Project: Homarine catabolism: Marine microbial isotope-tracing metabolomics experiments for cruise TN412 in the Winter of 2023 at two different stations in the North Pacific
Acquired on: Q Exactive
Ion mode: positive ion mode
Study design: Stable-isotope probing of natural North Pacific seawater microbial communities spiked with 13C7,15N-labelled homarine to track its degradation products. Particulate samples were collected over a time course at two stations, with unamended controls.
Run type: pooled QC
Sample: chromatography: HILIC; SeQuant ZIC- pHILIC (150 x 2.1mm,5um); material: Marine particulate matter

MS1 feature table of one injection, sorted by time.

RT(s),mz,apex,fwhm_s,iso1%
137,286.212,3.9e4,8,-
137,167.107,3.4e4,6,-
138,312.165,1.9e5,4,-
138,261.121,1.9e5,5,-
138,455.240,1.3e5,5,-
138,203.139,1.3e5,8,-
138,433.258,1.1e5,7,-
138,178.086,1.1e5,4,-
138,450.286,8.9e4,5,-
138,237.123,8.3e4,7,-
138,169.086,8.1e4,4,-
138,138.066,7.4e4,5,-
138,478.317,6.8e4,4,-
138,210.113,6.7e4,4,-
138,82.066,5.9e4,19,-
138,228.122,5.4e4,7,-
138,186.113,5.2e4,4,-
138,180.102,5.0e4,8,-
138,156.102,4.6e4,6,-
138,303.105,4.3e4,4,-
138,160.097,3.9e4,21,-
138,152.071,3.5e4,5,-
138,248.163,3.3e4,9,-
138,209.973,3.0e4,17,-
138,206.139,2.7e5,7,-
138,280.175,1.8e5,6,-
138,235.118,1.6e5,6,-
138,298.150,1.3e5,4,-
138,192.123,1.0e5,8,-
138,165.114,9.3e4,6,-
138,281.123,6.8e4,4,-
138,225.134,5.6e4,5,-
138,96.056,5.0e4,15,-
138,170.118,3.7e4,8,-
138,154.086,3.6e4,10,-
139,257.099,2.6e5,6,-
139,142.086,1.9e5,7,-
139,252.144,1.8e5,6,-
139,402.212,6.0e4,8,-
139,128.575,4.0e4,18,-
